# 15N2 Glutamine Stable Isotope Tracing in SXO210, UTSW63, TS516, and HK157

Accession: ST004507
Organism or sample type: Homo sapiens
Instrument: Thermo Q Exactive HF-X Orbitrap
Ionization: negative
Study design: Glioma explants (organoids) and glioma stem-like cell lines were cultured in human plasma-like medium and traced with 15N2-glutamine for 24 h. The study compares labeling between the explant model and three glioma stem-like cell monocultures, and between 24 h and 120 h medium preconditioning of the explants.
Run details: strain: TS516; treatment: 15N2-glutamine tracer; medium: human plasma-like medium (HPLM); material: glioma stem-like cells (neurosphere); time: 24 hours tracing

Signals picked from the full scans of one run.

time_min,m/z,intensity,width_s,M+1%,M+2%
15.51,258.921,6.9e4,9,-,-
15.51,101.042,5.5e4,14,-,-
15.51,114.980,5.4e4,10,-,-
15.51,157.087,5.3e4,13,-,-
15.51,156.998,4.9e4,10,-,-
15.53,89.043,6.3e5,18,-,-
15.53,96.969,4.7e5,13,-,-
15.53,182.964,2.1e5,10,-,-
15.53,96.977,1.9e5,15,-,-
15.53,222.028,1.5e5,10,-,-
15.53,167.020,1.1e5,12,-,-
15.53,96.960,7.2e4,9,-,-
15.53,244.982,7.0e4,12,-,-
15.53,174.954,4.8e4,6,-,-
15.53,348.000,4.7e4,6,-,-
